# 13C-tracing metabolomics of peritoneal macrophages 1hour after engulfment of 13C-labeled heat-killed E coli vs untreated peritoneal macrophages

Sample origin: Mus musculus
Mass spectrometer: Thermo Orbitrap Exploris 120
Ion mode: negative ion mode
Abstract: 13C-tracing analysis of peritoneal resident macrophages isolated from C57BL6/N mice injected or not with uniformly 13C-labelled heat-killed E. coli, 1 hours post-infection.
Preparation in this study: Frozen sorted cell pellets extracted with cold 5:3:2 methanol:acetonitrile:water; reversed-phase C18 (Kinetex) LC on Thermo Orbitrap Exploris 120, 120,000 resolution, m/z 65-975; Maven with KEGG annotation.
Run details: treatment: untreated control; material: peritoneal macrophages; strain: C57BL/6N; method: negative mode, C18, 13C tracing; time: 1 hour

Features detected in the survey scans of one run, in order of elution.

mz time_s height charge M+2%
453.213 120 1.3e5 - -
463.255 120 1.2e5 - -
345.192 120 7.9e5 1 -
387.287 120 6.7e5 1 -
321.211 120 6.0e5 - -
391.197 120 4.9e5 - -
963.407 120 3.3e5 - -
455.229 120 2.8e5 - -
351.221 120 2.7e5 - -
515.286 120 2.4e5 - -
573.292 120 1.3e5 - -
405.213 121 7.5e5 1 -
425.258 121 6.6e5 - -
457.245 121 4.0e5 - -
155.108 121 3.2e5 - -
557.461 121 2.6e5 - -
517.302 121 1.6e5 - -
375.308 121 1.5e5 - -
395.208 121 1.4e5 - -
211.127 121 6.1e5 - -
571.312 121 4.1e5 - -
217.181 121 3.3e5 - -
608.321 121 2.7e5 - -
355.213 121 2.5e5 - -
629.354 121 2.2e5 - -
407.192 121 1.1e5 - -
503.286 121 2.1e5 - -
371.226 121 2.0e5 - -
295.155 121 2.0e5 - -
431.265 121 2.0e5 - -
395.262 121 1.5e5 - -
470.287 121 1.4e5 - -
831.595 121 1.3e5 - -
389.292 121 5.1e5 - -
215.051 121 2.9e5 - -
361.223 121 2.7e5 - -
513.308 121 2.4e5 - -
311.117 122 3.6e5 - -
237.150 122 3.0e5 - -
185.155 122 2.8e5 - -
666.060 122 2.8e5 - -
273.171 122 2.3e5 - -
297.244 122 2.1e5 - -
559.313 122 1.8e5 - -
171.066 122 1.4e5 - -
327.218 122 5.4e5 - -
804.576 122 5.1e5 - -
489.279 122 4.9e5 1 -
281.176 122 4.5e5 - -
315.218 122 3.7e5 - -
375.239 122 3.1e5 - -
327.254 122 3.0e5 - -
473.275 122 2.4e5 - -
405.268 122 2.3e5 - -
487.291 122 1.9e5 - -
363.203 122 1.6e5 - -
439.272 122 1.6e5 - -
459.296 122 1.5e5 - -
299.177 122 1.5e5 - -
808.514 122 1.4e5 - -
323.187 122 1.3e5 - -
347.208 122 3.4e5 - -
369.228 122 2.4e5 - -
483.260 122 1.8e5 - -
445.281 122 1.6e5 - -
477.271 122 1.5e5 - -
473.403 122 8.0e5 1 -
840.576 122 3.4e5 1 -
449.312 122 2.6e5 - -
499.255 122 2.3e5 - -
219.088 122 2.2e5 - -
864.576 122 2.2e5 - -
275.223 122 1.8e5 - -
444.142 122 1.5e5 - -
545.297 122 1.3e5 - -
224.028 123 7.1e5 - -
747.566 123 6.0e5 - -
357.123 123 4.1e5 - -
373.223 123 3.5e5 - -
445.187 123 3.0e5 - -
421.263 123 2.5e5 - -
448.167 123 1.9e5 - -
377.175 123 1.7e5 - -
774.528 123 1.4e5 - -
358.232 123 1.3e5 - -
585.328 123 7.4e5 1 -
413.255 123 2.6e5 - -
960.024 123 2.1e5 - -
447.260 123 2.0e5 - -
284.223 123 2.0e5 - -
437.267 123 1.9e5 - -
389.237 123 1.8e5 - -
543.318 123 1.6e5 - -
764.547 123 1.6e5 - -
259.155 123 1.6e5 - -
201.150 123 1.2e5 - -
375.308 123 2.1e5 - -
160.038 123 1.4e5 - -
453.287 123 1.2e5 - -
521.387 123 1.1e5 - -
429.180 124 7.5e5 - -
357.228 124 5.7e5 - -
443.265 124 3.0e5 - -
776.544 124 2.0e5 - -
543.445 124 1.2e5 - -
543.281 124 1.1e5 - -
305.176 124 5.9e5 - -
371.138 124 5.3e5 - -
945.510 124 2.8e5 2 -
455.266 124 2.5e5 - -
395.244 124 2.4e5 - -
499.291 124 2.1e5 - -
613.487 124 1.9e5 - -
788.428 124 1.8e5 - -
211.098 124 1.2e5 - -
229.145 124 7.1e5 - -
366.163 124 5.6e5 - -
399.239 124 3.7e5 - -
163.076 124 3.6e5 - -
385.223 124 3.6e5 - -
958.518 124 3.4e5 2 -
97.328 124 3.0e5 - -
191.108 124 2.8e5 - -
418.271 124 1.8e5 - -
99.009 124 1.7e5 - -
527.286 124 1.7e5 - -
165.019 124 1.3e5 - -
433.262 124 1.2e5 - -
383.175 124 7.1e5 - -
805.579 124 2.7e5 - -
223.134 124 2.2e5 - -
309.207 124 1.4e5 - -
267.160 124 1.1e5 - -
443.142 125 6.7e5 - -
287.187 125 4.8e5 - -
383.244 125 2.6e5 - -
403.270 125 1.9e5 - -
497.168 125 1.8e5 - -
459.327 125 1.7e5 - -
411.276 125 1.4e5 - -
127.076 125 1.2e5 - -
359.262 125 2.5e5 - -
430.182 125 2.0e5 - -
390.329 125 1.5e5 - -
599.344 125 1.1e5 - -
195.139 125 5.1e5 - -
419.283 125 3.8e5 - -
295.191 125 2.8e5 - -
557.334 125 1.8e5 - -
427.270 125 1.8e5 - -
101.061 125 1.8e5 - -
297.244 125 1.3e5 - -
826.561 125 1.3e5 - -
333.156 125 1.1e5 - -
431.247 125 9.9e4 - -
97.328 125 3.6e5 - -
85.029 125 1.6e5 - -
483.297 125 1.5e5 - -
497.276 125 1.4e5 - -
297.207 126 7.5e5 - -
187.061 126 2.0e5 - -
255.124 126 1.9e5 - -
373.260 126 1.8e5 - -
203.092 126 1.2e5 - -
485.312 126 1.2e5 - -
207.139 126 5.8e5 - -
447.172 126 2.8e5 - -
412.171 126 2.2e5 - -
867.595 126 2.1e5 - -
390.276 126 2.1e5 - -
445.200 126 1.9e5 - -
393.312 126 1.3e5 - -
169.123 126 5.8e5 - -
443.196 126 5.4e5 - -
385.260 126 3.7e5 - -
457.281 126 3.4e5 - -
448.167 126 1.9e5 - -
316.250 126 1.6e5 - -
305.161 126 1.3e5 - -
511.291 126 1.2e5 - -
464.315 127 8.0e5 1 24
330.265 127 7.8e5 - -
357.247 127 6.2e5 - -
97.328 127 3.8e5 - -
314.242 127 2.4e5 - -
441.286 127 2.2e5 - -
839.564 127 1.9e5 - -
443.302 127 1.9e5 - -
375.309 127 1.9e5 - -
325.166 127 1.8e5 - -
515.323 127 1.7e5 - -
287.114 127 1.2e5 - -
587.342 127 9.5e4 - -
449.174 127 5.7e5 1 49
435.278 127 3.1e5 - -
213.077 127 2.1e5 - -
787.926 127 2.1e5 - -
541.303 127 1.9e5 - -
555.318 127 1.9e5 - -
353.233 127 1.8e5 - -
